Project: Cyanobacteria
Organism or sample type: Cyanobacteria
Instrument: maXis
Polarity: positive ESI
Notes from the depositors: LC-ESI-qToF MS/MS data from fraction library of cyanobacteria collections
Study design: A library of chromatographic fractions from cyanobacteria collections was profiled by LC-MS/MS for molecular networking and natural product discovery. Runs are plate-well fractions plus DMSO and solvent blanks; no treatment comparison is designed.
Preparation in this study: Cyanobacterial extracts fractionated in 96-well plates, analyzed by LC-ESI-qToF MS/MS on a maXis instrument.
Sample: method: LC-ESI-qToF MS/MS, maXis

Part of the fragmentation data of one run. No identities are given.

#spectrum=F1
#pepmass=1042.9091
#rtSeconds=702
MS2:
158.9647 <35>
226.9492 <100>
227.9525 <26>
294.9377 <25>
362.9277 <36>
430.9118 <54>
432.9187 <13>
498.9016 <15>
522.5959 <29>
566.8757 <19>
566.9080 <18>
770.8549 <43>
838.8448 <24>
906.8246 <34>

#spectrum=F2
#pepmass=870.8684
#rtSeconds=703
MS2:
155.1472 <14>
226.9503 <100>
294.9379 <11>
362.9233 <22>
430.9137 <33>
498.8982 <19>
566.8876 <20>
568.8864 <13>
592.2726 <20>
593.2692 <41>
594.2736 <20>
770.8536 <16>
867.5789 <18>
868.6216 <11>

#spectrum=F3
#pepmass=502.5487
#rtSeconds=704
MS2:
58.9451 <46>
158.9670 <54>
159.9695 <51>
161.0156 <44>
226.9522 <61>
227.9537 <75>
249.1561 <46>
301.1771 <56>
340.6736 <44>
350.2181 <43>
371.1644 <43>
432.9264 <48>
441.2877 <49>
500.5179 <100>

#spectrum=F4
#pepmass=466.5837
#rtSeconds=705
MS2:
129.9865 <50>
158.9647 <83>
173.1559 <53>
175.9556 <49>
184.8894 <43>
228.9523 <50>
242.2872 <52>
254.0546 <49>
265.9633 <42>
343.2607 <56>
362.9248 <66>
399.1876 <48>
463.7845 <100>
464.2847 <55>

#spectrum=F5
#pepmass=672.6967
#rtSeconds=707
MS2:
158.9630 <65>
226.9513 <100>
227.9600 <22>
237.1197 <23>
268.9538 <38>
338.0389 <24>
362.9270 <53>
363.9379 <25>
401.9236 <23>
430.9186 <69>
446.8861 <22>
669.4650 <64>
669.9682 <93>
670.4724 <29>

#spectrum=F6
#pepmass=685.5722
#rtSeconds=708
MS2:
149.1348 <8>
187.1502 <8>
226.9496 <24>
410.2314 <8>
430.9161 <8>
531.3439 <9>
555.1235 <8>
565.4575 <23>
566.4660 <17>
618.4921 <8>
625.4810 <100>
626.4788 <60>
627.4833 <12>
683.4265 <11>

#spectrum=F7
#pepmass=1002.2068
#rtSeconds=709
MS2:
226.9511 <36>
264.0299 <7>
277.1591 <6>
294.9398 <11>
362.9276 <14>
430.9236 <11>
517.3432 <7>
522.5961 <100>
523.5990 <37>
566.8782 <8>
621.2457 <7>
634.8749 <7>
703.2707 <6>
838.8256 <9>

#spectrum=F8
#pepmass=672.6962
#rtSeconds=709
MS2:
128.9633 <18>
158.9630 <28>
200.9511 <21>
226.9503 <100>
278.2247 <17>
362.9258 <28>
383.8932 <19>
430.9114 <29>
566.8886 <29>
593.4448 <19>
668.6523 <18>
669.4650 <70>
669.9716 <73>
670.4830 <35>

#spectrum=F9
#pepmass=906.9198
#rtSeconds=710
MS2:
158.9639 <11>
226.9508 <100>
227.9560 <10>
362.9228 <23>
430.9151 <37>
498.8950 <7>
566.8912 <16>
581.2134 <9>
587.2905 <9>
631.2481 <7>
632.2542 <12>
702.8572 <22>
770.8529 <21>
904.5656 <8>

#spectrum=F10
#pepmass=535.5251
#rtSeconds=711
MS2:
211.1465 <29>
226.9522 <100>
265.9721 <39>
282.3203 <28>
309.3190 <25>
362.9253 <33>
378.2340 <25>
477.5490 <29>
492.5506 <32>
532.3582 <36>
532.5432 <80>
532.8602 <60>
533.5493 <31>
533.6044 <25>

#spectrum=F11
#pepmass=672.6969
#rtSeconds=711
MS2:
105.0832 <23>
133.9891 <18>
158.9606 <18>
226.9514 <96>
252.8733 <16>
336.9607 <17>
354.2220 <17>
404.9152 <24>
430.9113 <36>
439.1387 <20>
607.2262 <16>
669.4658 <100>
669.9769 <45>
670.4745 <41>

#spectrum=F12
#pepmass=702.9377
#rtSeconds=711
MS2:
108.9880 <10>
158.9639 <45>
226.8409 <10>
226.9521 <100>
228.9534 <9>
294.9387 <15>
295.1174 <10>
295.9417 <12>
349.2552 <10>
362.9248 <79>
430.9140 <90>
430.9693 <19>
498.9026 <38>
566.8877 <18>

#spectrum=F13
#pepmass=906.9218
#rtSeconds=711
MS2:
158.9626 <11>
226.9515 <100>
227.9549 <13>
294.9436 <25>
362.9295 <28>
430.9138 <18>
555.2320 <10>
566.8855 <12>
634.8740 <26>
635.8726 <19>
682.0316 <9>
702.8651 <23>
770.8430 <26>
838.8348 <13>

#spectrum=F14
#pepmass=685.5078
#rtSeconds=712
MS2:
158.9655 <12>
226.9509 <28>
362.9204 <12>
379.9119 <13>
548.2122 <10>
565.4548 <35>
618.9870 <10>
625.4831 <68>
626.4844 <45>
627.4937 <19>
682.6926 <12>
683.4989 <16>
683.5581 <17>
685.4978 <100>

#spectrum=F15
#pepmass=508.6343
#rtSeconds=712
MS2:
139.1136 <34>
254.2836 <34>
256.2624 <35>
256.3018 <40>
270.3102 <34>
286.3111 <41>
308.8997 <34>
367.9350 <34>
371.1624 <100>
423.7000 <38>
439.1435 <36>
447.1141 <45>
475.2913 <34>
506.5661 <51>

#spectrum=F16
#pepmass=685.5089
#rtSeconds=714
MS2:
226.9530 <100>

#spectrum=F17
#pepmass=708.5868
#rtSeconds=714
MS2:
439.2050 <60>
440.2092 <22>
495.2663 <93>
496.2690 <37>
497.2679 <28>
551.3299 <98>
552.3344 <37>
559.2711 <14>
607.3933 <33>
608.3936 <12>
619.2893 <15>
663.4548 <100>
664.4596 <40>
665.4673 <15>

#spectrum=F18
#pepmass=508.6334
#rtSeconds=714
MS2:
132.1669 <56>
182.2159 <46>
186.9138 <39>
256.2675 <69>
264.0918 <39>
265.1114 <42>
270.3117 <47>
272.3326 <48>
371.1638 <40>
387.2500 <44>
439.1506 <100>
454.0028 <55>
460.3759 <46>
506.5417 <50>

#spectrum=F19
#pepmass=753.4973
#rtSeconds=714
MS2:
94.0681 <8>
226.9528 <12>
362.9203 <12>
379.9278 <8>
430.7163 <8>
430.9146 <14>
685.4377 <100>
685.5141 <8>
686.4382 <55>
687.4407 <21>
709.3809 <38>
710.3873 <26>
711.3790 <43>
712.3768 <20>

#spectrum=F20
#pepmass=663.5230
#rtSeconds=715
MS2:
158.9616 <41>
226.9505 <83>
294.9335 <23>
362.9273 <32>
430.9124 <26>
439.2031 <74>
440.2033 <35>
495.2648 <100>
496.2662 <46>
551.3246 <33>
607.3921 <67>
608.3903 <21>
661.4489 <36>
661.5305 <21>

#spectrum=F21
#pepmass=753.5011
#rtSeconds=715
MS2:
94.0658 <5>
135.0019 <6>
158.9635 <12>
226.9527 <16>
243.9483 <6>
631.4182 <6>
653.3080 <6>
685.4357 <100>
686.4434 <25>
687.4367 <15>
709.3814 <32>
710.3827 <22>
711.3762 <14>
712.3801 <19>

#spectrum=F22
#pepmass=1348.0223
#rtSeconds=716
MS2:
230.9919 <5>
294.9495 <6>
364.9288 <5>
430.9110 <6>
574.8624 <5>
634.8793 <5>
685.4356 <100>
686.4378 <62>
686.5773 <5>
687.4349 <9>
688.4370 <6>
703.4416 <6>
1017.3171 <5>
1124.9117 <5>

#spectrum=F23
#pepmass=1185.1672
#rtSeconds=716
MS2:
158.9697 <7>
226.9515 <12>
311.7414 <9>
348.9127 <7>
363.9382 <7>
430.9171 <11>
431.9131 <8>
522.5958 <100>
523.5993 <40>
524.6059 <21>
558.8133 <7>
702.4202 <9>
744.8602 <7>
836.6025 <7>

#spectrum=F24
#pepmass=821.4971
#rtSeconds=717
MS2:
151.1360 <9>
158.9645 <9>
226.9518 <21>
294.9472 <8>
362.9258 <11>
395.7835 <8>
466.4107 <8>
488.3260 <9>
488.8318 <10>
685.4329 <100>
686.4395 <45>
687.4379 <15>
704.4407 <8>
819.5583 <10>

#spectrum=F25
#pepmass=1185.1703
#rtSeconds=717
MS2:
158.9657 <8>
430.9076 <11>
473.9329 <7>
522.4230 <7>
522.5958 <100>
523.6035 <68>
524.6077 <14>
524.8498 <7>
525.6158 <7>
525.8257 <8>
664.8946 <9>
672.6245 <7>
702.8679 <8>
865.7650 <10>

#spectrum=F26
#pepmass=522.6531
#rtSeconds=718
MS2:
226.9514 <50>
270.3148 <100>
272.3264 <24>
480.5153 <23>
520.5760 <34>

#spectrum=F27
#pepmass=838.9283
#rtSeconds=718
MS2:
142.0431 <9>
173.0789 <13>
174.1251 <12>
175.1212 <13>
226.9516 <100>
294.9371 <9>
362.9261 <26>
430.9132 <41>
431.9171 <19>
566.8913 <35>
634.8746 <18>
702.8617 <39>
703.8721 <11>
770.8579 <14>

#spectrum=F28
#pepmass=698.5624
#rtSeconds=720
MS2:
72.1034 <10>
158.9590 <16>
218.9211 <11>
226.9505 <96>
311.2983 <19>
362.9236 <27>
430.9135 <100>
498.9010 <17>
566.8910 <37>
566.9644 <10>
634.8762 <10>
650.6512 <10>
685.4158 <12>
696.5037 <10>

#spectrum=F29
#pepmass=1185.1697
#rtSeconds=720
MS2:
226.9505 <37>
248.0294 <10>
498.9095 <14>
522.5956 <100>
523.6008 <74>
524.6026 <15>
524.8398 <10>
575.1255 <12>
762.7928 <10>
973.6181 <10>
981.2570 <9>
1051.3180 <18>
1087.8220 <14>
1145.7051 <12>

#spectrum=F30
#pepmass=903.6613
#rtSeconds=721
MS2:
158.9719 <14>
226.9515 <100>
294.9362 <13>
362.9214 <20>
430.9160 <15>
498.8964 <13>
519.2388 <9>
520.2402 <10>
521.2382 <13>
606.2870 <9>
634.8683 <13>
702.8577 <18>
770.8454 <21>
772.8420 <13>

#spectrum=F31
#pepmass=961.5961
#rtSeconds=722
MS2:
305.1728 <20>
535.1959 <47>
536.1928 <27>
557.2043 <75>
558.2032 <38>
559.1968 <35>
561.1702 <22>
579.1827 <29>
595.1775 <19>
623.1733 <100>
624.1773 <47>
625.1801 <34>
683.1925 <29>
684.1921 <29>

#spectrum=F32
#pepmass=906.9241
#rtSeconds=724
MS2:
226.9520 <100>
362.9245 <14>
430.9128 <25>
460.2180 <13>
492.2583 <14>
506.2215 <13>
520.2499 <21>
521.2556 <17>
567.8918 <16>
606.2876 <19>
770.8546 <17>
872.6048 <15>
903.5675 <25>
904.5671 <18>

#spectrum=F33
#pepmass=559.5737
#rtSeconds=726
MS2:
216.9230 <46>
218.9229 <45>
226.9552 <100>
255.0940 <43>
293.2553 <48>
357.1466 <79>
406.8066 <46>
430.9195 <50>
461.4062 <45>
490.1908 <50>
504.8225 <49>
516.5128 <44>
538.6773 <44>
557.4926 <47>

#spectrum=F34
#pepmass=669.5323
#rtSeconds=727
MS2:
226.9525 <100>
283.2672 <14>
295.9601 <15>
312.2984 <13>
352.9102 <14>
362.9261 <43>
363.9283 <14>
430.9158 <42>
466.5320 <14>
498.8996 <35>
510.4037 <14>
634.8758 <19>
667.4288 <13>
667.5145 <17>

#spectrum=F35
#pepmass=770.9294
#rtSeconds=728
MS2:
158.9631 <14>
193.2033 <5>
196.9885 <6>
226.9506 <100>
292.9616 <7>
362.9286 <33>
430.9107 <33>
431.9234 <9>
498.9008 <26>
499.9091 <7>
566.8889 <34>
582.8586 <6>
634.8752 <18>
698.9988 <6>

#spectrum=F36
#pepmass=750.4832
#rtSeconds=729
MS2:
158.9624 <7>
226.9495 <10>
263.1286 <6>
430.9052 <8>
494.5553 <9>
686.4425 <11>
693.3464 <9>
694.3480 <7>
709.3798 <100>
710.3842 <43>
711.3779 <52>
712.3784 <25>
747.8465 <10>
748.8431 <10>

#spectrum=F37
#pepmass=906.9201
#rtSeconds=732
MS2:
158.9659 <25>
226.9518 <100>
294.9470 <15>
362.9282 <29>
430.9144 <16>
498.9004 <16>
520.2474 <16>
566.8903 <16>
606.2807 <20>
634.8771 <27>
702.8689 <18>
770.8498 <34>
903.5645 <23>
904.5675 <34>

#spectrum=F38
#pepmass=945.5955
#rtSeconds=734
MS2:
226.9515 <26>
550.1771 <40>
551.1901 <16>
593.1638 <34>
594.1705 <45>
607.1824 <42>
608.1798 <16>
609.1959 <18>
649.1874 <28>
650.1896 <19>
666.1979 <24>
667.2007 <100>
668.2028 <48>
669.2045 <19>

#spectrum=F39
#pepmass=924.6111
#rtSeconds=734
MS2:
226.9545 <38>
539.1993 <39>
584.1920 <94>
585.1993 <88>
586.1985 <78>
587.2071 <43>
588.1968 <33>
594.1774 <28>
643.2117 <32>
644.2122 <94>
645.2226 <34>
646.2255 <45>
922.0078 <24>
922.5100 <100>

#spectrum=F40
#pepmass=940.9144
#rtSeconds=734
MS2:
226.9521 <12>
362.9306 <10>
566.8964 <9>
594.1711 <9>
601.1985 <9>
608.1868 <11>
659.2005 <11>
660.2111 <10>
661.2076 <12>
666.1962 <38>
667.2010 <100>
668.2031 <32>
669.2093 <12>
937.4947 <15>

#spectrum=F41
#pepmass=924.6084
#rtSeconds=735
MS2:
511.1607 <11>
539.1924 <12>
540.1956 <12>
584.1882 <84>
585.1962 <100>
586.1973 <56>
587.1958 <25>
594.1722 <17>
595.1838 <11>
627.2042 <11>
644.2130 <41>
645.2120 <53>
646.2138 <20>
922.5079 <85>

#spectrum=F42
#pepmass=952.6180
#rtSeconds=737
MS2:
537.1757 <57>
538.1795 <30>
555.1855 <63>
556.1903 <32>
557.1847 <33>
569.1709 <35>
587.2126 <100>
588.2154 <60>
605.2249 <30>
615.2083 <100>
616.2106 <54>
617.2134 <37>
674.2201 <40>
675.2231 <32>

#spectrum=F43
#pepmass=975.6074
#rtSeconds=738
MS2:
226.9506 <93>
362.9240 <35>
430.9163 <34>
561.1758 <19>
593.2018 <100>
594.2027 <36>
595.2031 <26>
609.1966 <67>
610.1955 <31>
634.8765 <20>
696.1995 <37>
697.2111 <36>
702.8622 <17>
838.8394 <24>

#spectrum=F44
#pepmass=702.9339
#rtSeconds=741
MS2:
158.9631 <28>
226.9502 <69>
294.9431 <9>
362.9246 <46>
430.9119 <100>
431.9258 <10>
466.5275 <10>
467.5267 <9>
498.8983 <27>
566.8852 <23>
634.8821 <13>
698.9908 <14>
700.4916 <9>
701.4026 <16>

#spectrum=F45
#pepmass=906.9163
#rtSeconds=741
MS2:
158.9628 <13>
226.9508 <100>
362.9228 <37>
430.9141 <16>
492.2450 <14>
498.9035 <31>
556.2480 <14>
568.1673 <13>
627.2039 <23>
629.2120 <14>
631.2402 <16>
634.8808 <33>
702.8644 <26>
770.8534 <20>

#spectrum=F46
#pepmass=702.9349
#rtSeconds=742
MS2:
158.9645 <45>
159.1134 <9>
226.9507 <84>
244.1328 <11>
294.9578 <10>
362.9283 <38>
363.9302 <16>
430.9127 <100>
431.9125 <13>
498.9002 <23>
566.8867 <34>
656.4478 <9>
669.9920 <9>
701.4016 <13>

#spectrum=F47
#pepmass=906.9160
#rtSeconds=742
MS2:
158.9630 <17>
226.9517 <100>
294.9401 <11>
362.9248 <29>
430.9155 <16>
566.8860 <13>
567.1886 <14>
581.2228 <10>
629.2141 <8>
634.8794 <20>
702.8630 <28>
770.8458 <24>
772.8437 <10>
838.8383 <9>

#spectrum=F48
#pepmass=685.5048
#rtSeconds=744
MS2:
197.9788 <29>
226.9514 <100>
268.9713 <29>
343.1519 <30>
362.9262 <53>
429.2607 <29>
447.8856 <28>
479.2047 <29>
545.9519 <32>
579.0378 <41>
681.5627 <33>
683.4313 <43>
683.4781 <32>
683.5690 <34>

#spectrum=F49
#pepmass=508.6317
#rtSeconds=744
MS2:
51.0203 <50>
238.9565 <57>
268.3060 <50>
283.3167 <62>
318.8163 <51>
360.3349 <60>
371.1613 <54>
372.9671 <62>
439.1633 <87>
444.2422 <54>
464.5143 <100>
489.4774 <52>
506.5500 <62>
506.5899 <51>

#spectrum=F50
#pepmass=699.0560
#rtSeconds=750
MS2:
158.9618 <10>
218.9170 <7>
226.9505 <100>
294.9404 <11>
311.2933 <8>
362.9273 <15>
363.9228 <5>
412.8510 <6>
430.9138 <49>
498.8993 <15>
561.1307 <6>
565.0920 <7>
566.8865 <31>
634.8809 <9>

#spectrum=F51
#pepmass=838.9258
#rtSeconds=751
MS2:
151.1620 <4>
158.9798 <9>
226.9742 <100>
294.9681 <5>
320.2318 <4>
362.9665 <9>
363.9724 <4>
430.9579 <19>
498.9537 <9>
566.9492 <35>
634.9461 <15>
702.9378 <30>
770.9326 <7>
835.6636 <5>
